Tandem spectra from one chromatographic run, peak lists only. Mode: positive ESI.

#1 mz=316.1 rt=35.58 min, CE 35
# mz	abundance
260.7	1.000
300.3	0.699
297.1	0.694
270.0	0.390
272.8	0.389
275.2	0.384
308.3	0.360
301.2	0.327
288.0	0.326
298.0	0.262
279.2	0.235
151.1	0.235
162.2	0.162
265.2	0.140
221.9	0.135
295.0	0.133
176.2	0.117
274.1	0.117
259.1	0.105
97.1	0.104
216.4	0.103
290.1	0.101
280.3	0.099
197.4	0.095
106.1	0.086
177.0	0.083
241.1	0.082
298.6	0.079

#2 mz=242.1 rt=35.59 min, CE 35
# mz	abundance
221.1	1.000
224.2	0.747
204.1	0.532
206.0	0.340
195.5	0.277
201.1	0.276
88.3	0.271
182.2	0.258
229.4	0.210
200.3	0.207
221.8	0.200
116.2	0.197
233.1	0.181
219.0	0.178
227.4	0.172
99.0	0.165
178.2	0.150
225.1	0.147
197.9	0.135
213.3	0.132
214.1	0.131
157.2	0.130
176.1	0.123
234.1	0.118
149.2	0.109
94.0	0.107
84.9	0.106
207.2	0.104

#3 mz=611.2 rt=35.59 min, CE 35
# mz	abundance
398.2	1.000
449.2	0.946
397.3	0.436
448.2	0.399
578.3	0.357
450.2	0.195
195.0	0.167
399.2	0.144
437.1	0.140
366.2	0.112
593.2	0.095
369.2	0.089
196.2	0.076
579.3	0.075
436.2	0.072
365.3	0.068
368.3	0.059
236.2	0.053
367.5	0.051
237.1	0.039
174.1	0.032
435.0	0.028
381.3	0.026
577.3	0.025
592.5	0.023

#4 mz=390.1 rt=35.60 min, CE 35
# mz	abundance
372.4	1.000
308.1	0.978
298.1	0.512
375.9	0.508
321.8	0.465
344.2	0.448
371.6	0.428
349.0	0.398
343.2	0.385
374.5	0.200
346.3	0.198
326.3	0.193
297.1	0.174
281.0	0.170
325.1	0.161
282.2	0.150
327.2	0.144
361.4	0.140
362.1	0.135
274.2	0.132
345.1	0.126
149.1	0.125
164.2	0.120
275.8	0.119
248.2	0.118
306.0	0.116
292.3	0.113
354.2	0.110

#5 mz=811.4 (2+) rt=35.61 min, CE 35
# mz	abundance
736.6	1.000
680.5	0.325
679.8	0.230
737.5	0.202
1164.6	0.173
1165.5	0.126
788.6	0.124
666.1	0.120
787.9	0.087
722.4	0.084
793.1	0.077
723.2	0.064
1065.5	0.061
1221.6	0.060
801.9	0.059
794.2	0.056
1222.5	0.055
1066.5	0.050
727.8	0.048
994.5	0.038
1166.6	0.033
439.2	0.031
1223.6	0.024
538.4	0.023
456.3	0.021

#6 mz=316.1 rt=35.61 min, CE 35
# mz	abundance
297.5	1.000
261.2	0.751
273.1	0.490
272.2	0.393
307.0	0.321
279.2	0.286
260.2	0.269
213.1	0.243
275.0	0.216
300.2	0.189
250.3	0.148
175.0	0.143
270.1	0.138
298.5	0.138
241.2	0.138
304.2	0.135
284.7	0.133
151.2	0.132
316.0	0.129
286.5	0.127
269.3	0.122
249.5	0.109
274.1	0.109
292.5	0.101
254.5	0.096
302.6	0.090
257.6	0.085
109.0	0.081

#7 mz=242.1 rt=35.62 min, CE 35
# mz	abundance
200.9	1.000
224.2	0.795
204.0	0.608
232.8	0.374
206.0	0.357
221.2	0.275
220.2	0.239
210.2	0.176
130.3	0.161
197.7	0.154
186.2	0.148
213.3	0.148
172.2	0.144
214.3	0.142
211.1	0.138
141.1	0.135
227.4	0.130
154.3	0.127
223.3	0.121
178.2	0.105
71.2	0.105
196.0	0.097
242.2	0.093
175.9	0.086
225.1	0.084
157.0	0.081
110.1	0.074
169.2	0.064

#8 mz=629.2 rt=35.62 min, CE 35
# mz	abundance
370.9	1.000
372.0	0.964
548.8	0.732
611.3	0.562
610.4	0.550
446.0	0.516
593.7	0.496
573.4	0.462
223.1	0.453
579.5	0.438
355.1	0.433
613.9	0.352
356.1	0.343
445.0	0.318
543.0	0.290
592.9	0.268
558.4	0.251
605.4	0.228
224.1	0.218
267.2	0.174
542.0	0.173
415.3	0.142
443.1	0.130
281.1	0.121
587.7	0.115
341.1	0.113
583.2	0.108
268.2	0.105

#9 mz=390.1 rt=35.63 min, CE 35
# mz	abundance
308.0	1.000
372.3	0.708
371.3	0.566
297.9	0.496
344.2	0.438
334.0	0.230
362.0	0.225
348.8	0.203
343.1	0.192
366.5	0.179
321.9	0.173
348.0	0.172
347.0	0.123
351.0	0.111
353.4	0.106
255.1	0.105
341.3	0.099
241.3	0.097
297.0	0.094
207.2	0.092
327.0	0.087
270.3	0.086
354.5	0.084
355.7	0.083
336.2	0.081
375.0	0.079
320.2	0.079
282.4	0.077

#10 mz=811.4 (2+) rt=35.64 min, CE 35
# mz	abundance
736.6	1.000
680.6	0.345
679.8	0.234
737.6	0.171
666.1	0.160
1164.5	0.147
787.9	0.116
788.7	0.104
1165.6	0.095
723.1	0.094
793.1	0.079
1221.5	0.067
1065.5	0.065
722.3	0.060
1222.6	0.051
1166.5	0.046
801.8	0.045
1066.4	0.045
727.8	0.044
794.2	0.034
994.4	0.031
1223.7	0.029
308.2	0.022

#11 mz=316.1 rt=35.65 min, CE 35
# mz	abundance
261.0	1.000
297.4	0.905
287.8	0.578
273.0	0.570
294.2	0.530
274.3	0.463
298.3	0.350
256.4	0.248
301.1	0.234
219.1	0.232
300.3	0.223
274.9	0.189
269.9	0.178
308.3	0.174
292.9	0.165
290.9	0.139
172.2	0.134
283.2	0.128
215.3	0.118
279.2	0.113
148.2	0.106
199.6	0.105
255.4	0.102
217.3	0.099
276.2	0.088
187.2	0.084
103.1	0.084
186.1	0.079

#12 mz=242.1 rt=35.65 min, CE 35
# mz	abundance
200.9	1.000
224.0	0.534
227.9	0.322
242.3	0.297
220.9	0.292
229.8	0.263
196.3	0.242
223.1	0.221
192.2	0.204
210.1	0.199
206.0	0.192
232.7	0.174
225.1	0.173
204.0	0.166
198.9	0.152
211.9	0.127
230.5	0.126
157.2	0.124
185.2	0.106
220.1	0.103
189.5	0.094
208.2	0.091
88.0	0.087
170.3	0.085
130.1	0.081
156.2	0.079
214.1	0.073
140.2	0.072

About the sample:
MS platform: LTQ-FT (Thermo Fisher Scientific)
Run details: blank or medium control
Data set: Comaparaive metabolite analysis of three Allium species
